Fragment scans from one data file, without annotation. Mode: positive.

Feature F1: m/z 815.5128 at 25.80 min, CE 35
m/z 271.152 | 2; 287.146 | 4; 331.173 | 4; 375.199 | 5; 376.202 | 3; 419.225 | 2; 420.229 | 3; 435.220 | 2; 463.250 | 8; 464.254 | 8; 479.246 | 3; 480.250 | 3; 523.272 | 4; 524.275 | 5; 551.305 | 12; 552.308 | 16; 567.300 | 5; 568.301 | 6; 595.330 | 2; 596.334 | 6; 661.451 | 5; 690.377 | 10; 729.403 | 16; 730.406 | 100; 731.409 | 17; 744.422 | 10; 801.607 | 3.

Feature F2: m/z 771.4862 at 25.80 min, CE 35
m/z 419.225 | 1; 507.277 | 1; 515.370 | 1; 599.501 | 1; 645.346 | 1; 685.376 | 5; 771.486 | 100.

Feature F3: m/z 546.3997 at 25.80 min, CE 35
m/z 529.296 | 100; 530.237 | 11.

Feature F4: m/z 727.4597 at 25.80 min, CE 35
m/z 641.309 | 2; 727.449 | 100.

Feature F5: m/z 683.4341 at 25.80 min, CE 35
m/z 597.275 | 100; 597.280 | 23.

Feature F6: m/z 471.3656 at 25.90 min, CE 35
m/z 277.223 | 8; 315.167 | 17; 315.190 | 35; 359.190 | 16; 359.219 | 24; 402.839 | 3; 427.321 | 13; 427.355 | 3; 431.229 | 2; 441.337 | 13; 453.349 | 9; 453.381 | 2; 454.274 | 2; 454.308 | 2; 455.266 | 2; 455.312 | 44; 455.354 | 100.

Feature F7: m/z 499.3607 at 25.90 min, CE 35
m/z 165.091 | 1; 209.117 | 1; 226.952 | 1; 243.120 | 2; 271.154 | 1; 305.247 | 2; 315.180 | 2; 349.274 | 1; 359.206 | 12; 360.210 | 2; 362.926 | 1; 419.276 | 1; 427.303 | 1; 430.912 | 1; 431.169 | 1; 455.337 | 3; 458.945 | 1; 481.403 | 1; 483.327 | 1; 499.360 | 100.

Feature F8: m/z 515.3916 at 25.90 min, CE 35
m/z 446.861 | 7; 499.296 | 100.

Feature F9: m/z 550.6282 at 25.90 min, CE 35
m/z 550.552 | 100.

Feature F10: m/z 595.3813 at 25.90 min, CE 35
m/z 303.181 | 5; 315.242 | 9; 331.108 | 9; 331.211 | 6; 469.186 | 63; 509.195 | 100; 510.270 | 6.

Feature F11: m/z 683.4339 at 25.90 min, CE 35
m/z 419.162 | 36; 597.252 | 100; 597.281 | 89.

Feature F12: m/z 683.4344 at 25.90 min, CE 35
m/z 597.284 | 100.

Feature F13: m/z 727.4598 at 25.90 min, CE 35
m/z 375.151 | 54; 641.261 | 100; 641.354 | 96.

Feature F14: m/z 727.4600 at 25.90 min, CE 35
m/z 641.317 | 100; 642.338 | 18.

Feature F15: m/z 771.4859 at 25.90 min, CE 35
m/z 685.259 | 100; 685.265 | 97.

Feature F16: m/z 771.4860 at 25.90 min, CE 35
m/z 685.323 | 100; 685.365 | 82.

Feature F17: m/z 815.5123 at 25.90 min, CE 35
m/z 729.428 | 100.

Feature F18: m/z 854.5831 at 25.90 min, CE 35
m/z 265.170 | 3; 291.220 | 11; 291.240 | 19; 317.256 | 5; 335.243 | 7; 335.269 | 10; 343.221 | 4; 353.228 | 5; 571.494 | 6; 572.496 | 4; 573.373 | 3; 597.452 | 9; 597.514 | 13; 598.457 | 5; 598.518 | 7; 599.466 | 6; 599.529 | 11; 600.531 | 3; 711.372 | 6; 711.452 | 8; 793.479 | 7; 793.573 | 10; 835.664 | 5; 835.766 | 5; 837.432 | 9; 837.502 | 100; 838.505 | 16; 838.606 | 22.

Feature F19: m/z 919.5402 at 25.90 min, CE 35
m/z 283.263 | 8; 284.266 | 2; 311.294 | 8; 312.298 | 2; 317.209 | 1; 342.240 | 3; 417.374 | 1; 577.521 | 1; 636.498 | 4; 637.480 | 9; 638.485 | 1; 639.242 | 2; 639.495 | 2; 646.833 | 1; 662.512 | 7; 663.514 | 1; 677.463 | 2; 793.531 | 3; 799.508 | 1; 818.462 | 1; 833.429 | 1; 833.435 | 1; 859.538 | 3; 860.541 | 2; 901.550 | 1; 901.646 | 1; 902.647 | 1; 919.543 | 100.

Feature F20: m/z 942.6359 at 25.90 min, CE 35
m/z 291.232 | 2; 309.190 | 1; 335.257 | 1; 353.215 | 1; 361.166 | 1; 463.249 | 1; 485.294 | 1; 552.306 | 1; 639.243 | 3; 683.447 | 1; 683.518 | 1; 686.466 | 1; 701.468 | 2; 702.464 | 1; 753.476 | 4; 799.466 | 1; 800.467 | 1; 816.509 | 1; 856.547 | 2; 857.325 | 2; 875.404 | 1; 881.575 | 1; 882.580 | 1; 925.610 | 10; 925.706 | 1; 926.613 | 14; 927.617 | 3; 942.650 | 100.

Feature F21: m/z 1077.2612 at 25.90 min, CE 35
m/z 430.087 | 11; 505.105 | 10; 639.406 | 12; 640.407 | 18; 640.413 | 10; 757.653 | 10; 855.203 | 100; 856.206 | 37; 940.608 | 10; 991.406 | 14; 1077.250 | 22.

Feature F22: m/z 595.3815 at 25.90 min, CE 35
m/z 199.087 | 6; 199.098 | 16; 215.094 | 7; 227.131 | 8; 243.111 | 14; 243.126 | 30; 257.143 | 7; 259.122 | 8; 271.140 | 9; 271.159 | 18; 287.134 | 8; 287.155 | 15; 303.150 | 9; 315.164 | 6; 315.187 | 12; 331.158 | 28; 331.183 | 51; 347.152 | 11; 347.179 | 19; 375.181 | 13; 375.212 | 21; 469.217 | 41; 469.259 | 100; 509.293 | 36; 510.300 | 9; 523.259 | 13; 523.310 | 19.

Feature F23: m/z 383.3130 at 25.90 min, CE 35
m/z 142.161 | 3; 157.104 | 12; 163.151 | 9; 186.225 | 10; 247.248 | 9; 253.201 | 6; 271.160 | 8; 282.324 | 15; 324.348 | 8; 324.372 | 13; 325.283 | 2; 326.364 | 13; 326.388 | 24; 327.063 | 54; 327.088 | 100; 328.067 | 10; 328.091 | 15; 359.894 | 11; 359.923 | 15; 360.041 | 11; 365.303 | 17; 365.333 | 27.

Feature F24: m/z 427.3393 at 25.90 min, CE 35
m/z 358.944 | 100; 382.094 | 90.

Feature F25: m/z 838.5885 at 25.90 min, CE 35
m/z 247.206 | 10; 265.165 | 4; 273.221 | 4; 279.159 | 4; 289.253 | 5; 291.232 | 48; 292.235 | 8; 299.185 | 6; 309.191 | 6; 317.247 | 7; 319.263 | 2; 335.258 | 19; 336.262 | 3; 343.212 | 4; 353.217 | 7; 397.244 | 6; 441.270 | 4; 573.400 | 3; 585.486 | 4; 667.390 | 11; 705.479 | 4; 749.504 | 6; 750.510 | 3; 771.486 | 34; 778.608 | 8; 779.611 | 5; 793.531 | 100; 794.534 | 39.

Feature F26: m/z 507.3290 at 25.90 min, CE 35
m/z 155.070 | 27; 171.066 | 35; 183.103 | 9; 199.087 | 6; 199.098 | 16; 215.094 | 11; 227.117 | 3; 227.131 | 10; 243.111 | 34; 243.126 | 65; 259.105 | 12; 259.122 | 25; 287.134 | 14; 287.155 | 28; 381.170 | 16; 382.174 | 4; 382.205 | 9; 421.235 | 100; 422.204 | 7; 422.241 | 12; 435.213 | 12; 435.251 | 19; 436.259 | 5; 449.267 | 4; 463.228 | 4.

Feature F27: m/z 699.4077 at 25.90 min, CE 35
m/z 317.216 | 5; 331.173 | 47; 331.198 | 100; 332.200 | 3; 333.213 | 24; 403.245 | 7; 474.946 | 4; 529.345 | 62; 529.396 | 93; 537.507 | 3; 573.368 | 29; 573.424 | 67; 574.370 | 3; 574.427 | 26; 613.263 | 42; 613.326 | 58; 614.267 | 30; 614.331 | 40.

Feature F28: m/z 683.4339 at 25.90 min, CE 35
m/z 597.305 | 100.

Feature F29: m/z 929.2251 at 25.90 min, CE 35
m/z 264.269 | 17; 286.990 | 100; 586.593 | 57; 587.596 | 11; 604.603 | 62; 605.607 | 12; 623.503 | 5; 647.498 | 39; 649.518 | 18; 672.490 | 6; 673.514 | 5; 771.489 | 6; 860.540 | 54; 861.546 | 9; 883.590 | 12; 883.597 | 5; 911.502 | 8; 911.595 | 4.

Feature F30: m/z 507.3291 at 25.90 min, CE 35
m/z 155.070 | 25; 171.066 | 32; 183.103 | 9; 199.087 | 6; 199.098 | 15; 215.094 | 10; 227.117 | 3; 227.131 | 10; 243.111 | 32; 243.126 | 69; 259.104 | 11; 259.122 | 23; 287.134 | 14; 287.155 | 26; 381.170 | 21; 382.174 | 5; 382.205 | 9; 421.235 | 100; 422.204 | 7; 422.241 | 12; 435.213 | 11; 435.251 | 17; 436.259 | 4; 449.267 | 3; 463.228 | 4.
